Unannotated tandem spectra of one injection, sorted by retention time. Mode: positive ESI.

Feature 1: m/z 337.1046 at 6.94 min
337.103	999
335.132	78
313.111	70
308.110	60
291.842	75
211.160	68
204.080	83
187.102	60
169.066	55
83.089	109

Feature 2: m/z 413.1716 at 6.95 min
413.173	999
356.224	110
248.129	500
182.081	279
181.072	145
165.075	196
164.072	649
161.094	105
145.065	161
134.060	122

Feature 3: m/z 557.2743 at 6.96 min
557.270	999
455.207	215
434.652	180
357.157	203
352.170	172
273.082	230
231.138	168
231.044	207
225.129	176
95.050	277

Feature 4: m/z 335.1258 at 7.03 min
335.127	999
301.054	64
290.079	72
282.047	55
192.906	57
189.057	248
165.059	52
163.014	59
149.059	121
131.047	82

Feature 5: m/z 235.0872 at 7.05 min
226.085	143
212.097	125
212.052	199
203.067	500
193.858	162
191.045	120
184.041	999
182.049	157
175.041	319
164.988	153

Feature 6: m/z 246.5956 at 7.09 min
234.056	238
229.166	198
228.074	232
225.057	245
214.101	271
189.055	999
175.027	370
167.081	218
159.040	258
146.020	278

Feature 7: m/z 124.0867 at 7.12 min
124.087	999
84.959	51

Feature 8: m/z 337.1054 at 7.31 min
337.102	999
323.696	126
315.688	124
314.183	103
299.166	60
296.244	67
237.072	62
203.180	60
202.123	60
133.098	84

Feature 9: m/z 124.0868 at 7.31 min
124.086	999
115.962	69

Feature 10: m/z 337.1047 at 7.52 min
337.109	999
335.256	79
335.220	69
335.125	710
313.213	66
292.222	72
264.168	95
174.989	59
130.978	72
123.116	61

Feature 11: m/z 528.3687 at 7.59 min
528.369	999
525.275	65
438.211	40
419.195	43
243.123	42
242.113	122
236.157	36
205.156	41
193.160	43
170.102	54

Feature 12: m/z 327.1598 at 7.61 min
327.161	999
297.110	133
285.108	260
273.113	117
271.101	212
241.050	172
239.071	255
217.049	123
211.079	107
187.036	157

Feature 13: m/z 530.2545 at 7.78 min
530.254	94
486.200	287
485.198	876
377.102	88
363.087	89
284.140	102
283.130	358
229.086	130
203.073	192
189.056	999

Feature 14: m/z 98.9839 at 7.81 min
98.985	999
97.028	78
96.010	180
88.023	99
86.999	99

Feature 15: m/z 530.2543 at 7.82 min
486.196	239
485.193	999
377.112	99
363.090	196
283.138	255
269.122	107
255.107	92
203.069	408
199.039	101
189.056	968

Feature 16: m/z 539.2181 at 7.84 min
539.217	999
521.193	147
481.181	116
274.059	112
273.058	136
272.052	742
250.160	230
244.061	184
234.129	139
218.097	91

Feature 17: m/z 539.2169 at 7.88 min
539.220	651
536.373	141
522.207	183
521.207	197
274.068	138
273.058	214
272.055	999
250.160	302
244.059	342
234.128	130

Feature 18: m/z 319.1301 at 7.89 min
319.131	999
300.077	137
295.887	111
261.049	129
233.124	103
229.077	111
223.019	120
210.990	111
184.073	116
151.071	116

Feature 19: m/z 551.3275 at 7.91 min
551.319	125
533.308	233
269.173	357
268.169	999
250.157	205
212.106	153
200.104	200
198.130	301
184.113	139
182.096	167

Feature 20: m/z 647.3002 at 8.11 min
351.150	43
350.145	256
349.140	999
349.099	81
346.243	66
345.240	72
322.148	137
321.147	300
243.169	54
81.030	34

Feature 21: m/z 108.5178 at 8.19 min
98.623	61
98.512	999
98.193	61
96.008	215
95.507	162
87.004	145

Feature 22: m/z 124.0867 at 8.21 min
124.529	55
124.086	999
124.066	156
123.087	267

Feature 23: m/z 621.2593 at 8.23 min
621.259	999
603.244	101
420.147	211
341.118	107
340.119	269
338.104	401
324.085	107
310.107	149
252.138	107
196.111	80

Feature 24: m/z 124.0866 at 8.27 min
124.087	999
123.962	75
123.950	48
123.091	189

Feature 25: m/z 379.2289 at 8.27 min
379.227	102
333.151	83
312.171	235
311.168	395
266.149	75
250.089	80
195.119	177
122.032	99
121.026	999
82.951	102

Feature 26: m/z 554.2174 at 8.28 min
554.218	999
537.211	21
536.212	44
339.104	28
338.104	106
310.108	168
310.068	20
296.055	17
284.055	27
267.053	30

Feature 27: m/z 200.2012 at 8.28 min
200.204	999
195.052	41
194.936	38
193.022	35
185.043	38
178.980	37
177.982	48
176.951	40
158.961	120
114.973	97

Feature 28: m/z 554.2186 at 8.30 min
554.218	999
537.213	65
536.214	97
339.108	54
338.103	163
324.088	42
310.107	169
308.057	48
286.069	42
284.060	42

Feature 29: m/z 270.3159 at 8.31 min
270.319	999
247.083	62
246.005	79
241.044	76
226.064	54
211.792	44
201.003	67
171.083	64
165.159	62
85.103	136

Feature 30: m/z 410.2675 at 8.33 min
410.268	999
365.153	74
351.165	55
181.068	78
180.065	873
164.071	123
135.119	61
122.027	49
121.029	221
86.023	50

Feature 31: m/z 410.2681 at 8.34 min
410.269	999
349.131	38
248.129	29
181.062	55
180.065	509
175.137	30
164.071	197
161.128	38
121.030	145
86.021	40

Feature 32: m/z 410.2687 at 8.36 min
410.266	999
380.867	53
358.070	43
342.211	55
248.127	52
231.107	54
180.066	647
180.045	107
164.068	129
121.045	48

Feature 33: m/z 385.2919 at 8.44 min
385.291	999
379.072	48
369.282	60
364.901	51
305.071	55
297.100	46
276.053	46
244.057	46
233.045	49
134.064	75

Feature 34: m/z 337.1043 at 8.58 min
337.103	999
335.163	76
335.147	53
327.845	73
285.157	88
241.918	55
229.085	81
197.056	66
173.091	71
167.088	48

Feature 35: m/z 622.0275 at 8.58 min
622.027	999
477.983	170
413.986	125
350.148	140
349.228	118
338.104	376
287.950	144
279.736	114
265.929	122
166.079	140

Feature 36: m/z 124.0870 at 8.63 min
124.088	999
84.960	199

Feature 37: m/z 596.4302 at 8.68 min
596.431	999
539.403	80
537.391	276
529.139	79
417.311	74
378.280	64
338.101	60
337.092	57
313.142	82
211.153	60

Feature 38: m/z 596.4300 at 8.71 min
596.431	999
537.397	406
337.103	124
284.167	131
266.153	201
203.177	109
197.117	169
196.113	233
181.088	186
83.049	178

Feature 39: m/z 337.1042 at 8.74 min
337.105	999
331.180	58
324.674	65
316.682	73
315.163	56
289.118	65
199.152	68
189.125	73
168.053	68
131.084	63

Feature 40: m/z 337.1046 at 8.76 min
337.106	999
325.179	68
315.179	75
293.160	70
263.157	68
262.171	80
254.886	58
214.121	68
177.005	65
175.106	68

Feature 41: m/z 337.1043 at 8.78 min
337.107	999
315.171	81
314.676	78
311.061	90
281.080	78
176.988	75
160.972	101
157.104	78
153.125	98
143.086	84

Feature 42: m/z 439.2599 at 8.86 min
437.246	195
418.692	240
418.180	211
410.475	158
409.692	501
409.187	999
405.416	137
403.187	220
239.150	647
133.095	270

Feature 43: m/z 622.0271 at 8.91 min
622.033	999
619.333	101
619.248	256
483.144	122
340.112	166
339.111	149
338.101	175
257.085	110
246.924	107
125.994	143

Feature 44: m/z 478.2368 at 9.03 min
478.237	721
422.170	110
316.209	110
260.140	60
251.164	90
250.159	999
239.068	83
235.133	150
234.129	194
213.050	100

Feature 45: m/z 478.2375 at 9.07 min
478.237	807
422.177	135
316.207	143
251.159	122
250.159	999
235.136	174
234.124	110
220.112	108
213.055	117
175.041	55

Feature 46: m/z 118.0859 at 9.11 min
118.087	999
118.060	103
117.982	39
117.957	129
117.933	36
116.973	129

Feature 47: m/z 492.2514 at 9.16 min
273.133	31
252.178	36
251.162	191
250.158	999
250.105	34
235.134	133
234.127	121
220.109	64
207.100	37
196.113	39

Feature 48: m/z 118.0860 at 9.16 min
118.086	999
76.931	38

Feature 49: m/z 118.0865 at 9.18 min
118.086	999
117.961	143
116.996	43
116.972	107

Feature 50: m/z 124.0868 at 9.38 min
124.087	999
84.958	43

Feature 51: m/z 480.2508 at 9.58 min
480.253	541
425.189	224
424.190	812
253.178	358
252.174	999
251.159	124
213.053	138
197.109	112
196.114	639
182.096	140

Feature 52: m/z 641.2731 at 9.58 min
557.222	430
381.210	212
367.194	276
365.176	198
325.148	209
313.146	683
273.076	222
259.094	999
257.080	320
203.073	293

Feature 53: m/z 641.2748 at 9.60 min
641.280	999
558.222	181
452.677	177
394.236	214
329.156	172
313.138	414
271.099	190
259.089	181
257.082	181
203.070	205

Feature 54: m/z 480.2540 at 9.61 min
480.253	906
424.190	628
295.130	117
254.189	114
253.180	276
252.172	999
196.109	244
184.115	172
181.090	146
180.086	127

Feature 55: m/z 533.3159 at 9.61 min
533.316	43
252.171	26
251.161	245
250.160	999
236.137	35
235.136	213
234.127	146
220.111	91
206.102	26
195.104	36

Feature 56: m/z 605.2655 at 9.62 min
605.265	963
588.259	115
587.260	268
340.115	169
339.106	191
338.100	999
311.112	92
310.108	286
310.073	66
250.160	116

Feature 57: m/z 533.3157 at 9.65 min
533.318	54
445.259	33
252.166	21
251.162	211
250.158	999
235.136	107
234.128	106
221.117	26
220.112	66

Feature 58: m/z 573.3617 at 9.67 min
500.269	87
427.302	233
373.188	244
369.123	79
242.224	98
241.217	999
208.173	90
187.097	373
175.116	76
111.044	109

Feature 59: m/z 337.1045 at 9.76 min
337.105	999
335.259	413
289.889	101
273.262	160
259.096	110
185.103	135
140.071	101
133.107	143
119.077	126
81.068	110

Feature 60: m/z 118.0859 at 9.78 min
118.086	999
112.953	64

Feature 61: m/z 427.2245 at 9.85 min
427.225	706
382.209	184
381.204	999
326.144	123
325.142	344
310.107	126
233.897	99
226.080	116
192.984	106
165.096	126

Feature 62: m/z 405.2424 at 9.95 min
405.240	315
281.120	205
269.116	440
255.102	692
243.102	195
203.068	304
199.038	118
189.054	999
163.149	290
131.051	239

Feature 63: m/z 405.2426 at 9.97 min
405.242	584
297.155	170
269.115	605
256.110	187
255.104	795
243.101	350
203.071	174
189.056	999
163.146	366
131.050	165

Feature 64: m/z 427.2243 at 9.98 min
427.228	999
416.358	90
381.197	76
352.064	72
345.182	70
314.135	76
313.144	135
304.027	70
229.090	74
133.982	70

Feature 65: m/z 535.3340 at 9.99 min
535.342	63
479.270	35
447.281	25
253.178	136
252.175	999
250.159	21
196.113	146
182.095	59
181.092	38
180.080	51

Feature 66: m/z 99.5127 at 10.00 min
97.996	116
97.010	999
96.015	274
88.005	280
87.006	165
79.020	140

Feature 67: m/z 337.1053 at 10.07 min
337.107	999
335.181	57
332.234	48
331.218	197
314.737	46
294.233	92
274.840	56
262.086	51
231.094	57
178.168	46

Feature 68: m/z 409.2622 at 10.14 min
409.260	999
407.762	229
394.205	171
394.170	200
381.221	154
335.260	325
327.120	171
304.203	142
243.214	150
191.102	196

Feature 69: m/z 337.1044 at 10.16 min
337.103	999
335.261	266
320.298	130
252.857	155
171.929	107
161.096	100
153.086	118
147.115	100
110.103	100
98.982	96

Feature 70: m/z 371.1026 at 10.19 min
371.102	221
356.063	171
355.072	999
299.062	283
286.007	141
285.008	605
283.033	285
267.000	114
265.023	129
91.057	216

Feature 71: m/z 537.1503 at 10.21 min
373.098	219
372.104	267
371.102	999
356.068	177
355.070	768
299.061	458
285.010	442
226.042	181
225.044	481
223.064	483

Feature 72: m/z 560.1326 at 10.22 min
560.132	999
374.101	147
373.102	62
372.102	71
371.101	64
358.071	109
301.058	64
226.044	112
224.067	106
223.055	65

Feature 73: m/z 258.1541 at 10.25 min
243.063	581
233.907	418
229.050	981
226.157	418
217.148	581
217.049	999
205.050	572
201.053	726
189.062	590
149.011	581

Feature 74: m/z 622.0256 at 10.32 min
622.030	999
476.009	128
413.985	101
343.231	104
281.909	118
269.931	98
265.938	94
201.049	84
161.132	131
90.978	101

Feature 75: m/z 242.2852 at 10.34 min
242.284	999
235.882	89
231.089	83
201.056	86
187.038	86
184.876	73
168.931	70
158.971	73
135.971	80
131.049	77

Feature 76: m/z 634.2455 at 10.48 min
634.250	999
567.197	128
566.171	233
565.183	630
551.150	125
550.154	349
322.107	201
256.071	115
252.171	115
252.067	211

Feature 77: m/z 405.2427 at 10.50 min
405.242	999
387.847	54
373.221	40
345.187	54
343.339	36
340.803	33
243.101	533
227.068	57
182.070	33
102.136	39

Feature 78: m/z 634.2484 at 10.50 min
634.241	999
577.420	164
566.179	320
565.172	463
555.408	203
550.163	173
550.088	195
323.117	242
322.108	238
212.116	203

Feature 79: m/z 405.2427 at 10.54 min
405.242	999
373.204	41
351.862	45
302.849	41
289.123	47
255.132	54
244.109	49
243.101	281
199.065	38
140.957	49

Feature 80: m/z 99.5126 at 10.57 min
99.514	999
97.011	692
90.519	175
78.999	181

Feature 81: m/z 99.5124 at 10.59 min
98.007	357
97.010	999
88.007	124

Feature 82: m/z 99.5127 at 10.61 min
99.510	999
97.028	470
97.008	896

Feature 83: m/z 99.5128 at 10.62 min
98.010	505
97.009	999
93.003	391
88.006	185

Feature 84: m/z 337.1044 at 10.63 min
337.105	999
335.309	132
324.138	167
319.186	88
296.327	84
241.102	114
209.940	88
198.888	84
168.143	79
163.969	119

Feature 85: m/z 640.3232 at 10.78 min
640.325	798
637.271	156
397.254	160
396.247	999
328.182	215
266.154	284
203.069	692
166.048	683
148.076	202
122.062	220

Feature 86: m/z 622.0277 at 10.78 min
622.029	999
581.191	108
414.954	129
333.006	98
244.921	112
204.970	101
191.957	105
183.955	105
167.037	101
131.082	98

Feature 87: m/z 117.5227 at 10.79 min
112.952	705
104.940	999
99.058	588
76.933	500

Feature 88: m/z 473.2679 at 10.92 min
473.266	577
314.149	190
313.270	66
313.144	999
313.024	66
271.097	143
259.096	87
258.088	84
204.045	73
203.036	106

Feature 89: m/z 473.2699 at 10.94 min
473.265	354
425.796	67
417.216	68
315.152	63
314.136	109
313.143	999
258.085	71
257.086	80
229.088	68
117.965	57

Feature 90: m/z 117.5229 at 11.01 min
100.042	860
94.943	305
76.932	999

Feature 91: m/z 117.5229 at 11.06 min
94.939	999

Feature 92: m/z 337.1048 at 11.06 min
337.104	999
308.895	98
298.307	41
296.071	57
292.877	41
265.180	39
258.081	85
220.116	81
203.884	41
146.076	63

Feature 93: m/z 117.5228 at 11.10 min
112.952	825
94.944	999
92.945	825

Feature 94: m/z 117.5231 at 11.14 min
96.948	606
94.943	999
92.945	500

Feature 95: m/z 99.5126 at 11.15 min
98.002	104
97.009	999
92.951	108
78.989	148
74.937	152

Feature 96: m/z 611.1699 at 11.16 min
372.101	414
371.101	999
359.030	212
356.069	445
355.069	831
299.062	357
286.012	207
285.011	445
225.044	373
223.063	404

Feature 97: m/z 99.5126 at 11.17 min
98.008	299
97.007	930
96.007	321
88.004	999
78.998	344

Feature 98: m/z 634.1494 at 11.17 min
634.155	999
591.280	181
590.277	292
589.272	696
588.247	148
587.251	195
340.122	284
339.097	191
338.104	759
310.107	433

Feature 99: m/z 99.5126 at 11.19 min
98.008	282
97.010	999
96.983	148
92.948	188
90.003	215
74.917	127

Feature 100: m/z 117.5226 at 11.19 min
103.954	999
76.930	782

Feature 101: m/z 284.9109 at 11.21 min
280.909	182
279.909	178
261.895	999
233.898	292
230.903	128
228.892	251
193.863	132
190.130	214
128.963	274
118.969	141

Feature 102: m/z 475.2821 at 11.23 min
475.282	999
425.781	68
314.146	229
313.143	828
273.108	73
271.093	86
260.096	78
259.096	249
257.079	218
215.000	93

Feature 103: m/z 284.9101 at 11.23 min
283.281	257
279.904	299
261.895	999
251.910	383
243.887	269
236.885	239
235.897	281
234.894	245
228.894	389
210.887	526

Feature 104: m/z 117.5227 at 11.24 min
104.037	713
98.962	452
93.036	309
76.930	761
76.027	999

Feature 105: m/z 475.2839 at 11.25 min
475.283	999
419.228	134
314.144	121
313.141	519
311.127	39
271.092	80
259.097	132
257.082	98
215.066	40
121.101	50

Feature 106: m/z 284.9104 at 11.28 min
279.905	999
262.901	585
261.894	978
242.134	250
230.864	278
202.139	257
196.208	278
120.022	221
116.959	228
97.100	221

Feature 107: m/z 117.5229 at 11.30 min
94.940	545
93.948	999
76.932	681

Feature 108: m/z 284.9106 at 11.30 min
283.282	440
279.908	999
263.890	440
261.887	945
259.895	344
233.900	623
228.897	548
212.881	376
210.885	634
131.004	387

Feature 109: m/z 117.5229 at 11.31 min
110.964	500
107.021	690
106.132	262
92.949	571
76.931	999

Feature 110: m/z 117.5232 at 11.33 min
94.945	761
76.933	761
75.946	999

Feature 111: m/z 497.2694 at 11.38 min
497.265	999
495.573	85
494.553	170
480.418	80
448.685	77
395.279	100
336.143	80
178.949	98
151.110	103
117.091	74

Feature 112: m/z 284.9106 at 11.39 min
281.897	828
280.907	597
279.910	756
264.886	487
261.891	999
256.895	536
233.898	902
228.897	475
210.880	719
84.085	463

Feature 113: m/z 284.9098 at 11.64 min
280.909	327
279.898	734
263.894	866
261.896	999
246.903	407
243.880	425
233.902	354
228.899	371
210.885	292
98.072	318

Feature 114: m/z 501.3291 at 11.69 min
284.817	36
251.160	163
250.159	999
242.848	33
235.137	193
234.131	110
221.118	37
220.113	123
192.054	33
161.133	55

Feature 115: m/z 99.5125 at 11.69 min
98.004	190
97.011	999
93.053	78
83.017	78

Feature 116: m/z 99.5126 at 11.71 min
99.513	669
98.008	487
97.512	264
97.008	999
88.004	694

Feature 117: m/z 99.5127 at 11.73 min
98.007	189
97.009	999
89.003	123
88.002	201
83.085	164
74.933	140

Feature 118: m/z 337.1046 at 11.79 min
337.106	999
330.814	124
329.896	93
313.887	115
311.346	155
294.134	97
202.887	115
169.181	110
125.131	93
117.958	128

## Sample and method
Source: Citrus sinensis
Instrument: maXis 4G
Preparation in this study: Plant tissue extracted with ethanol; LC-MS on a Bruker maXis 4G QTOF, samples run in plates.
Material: Roots
Genotype: rootstock: Swingle
Strain: Hamlin
Health: Sick
Hlb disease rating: 3
Data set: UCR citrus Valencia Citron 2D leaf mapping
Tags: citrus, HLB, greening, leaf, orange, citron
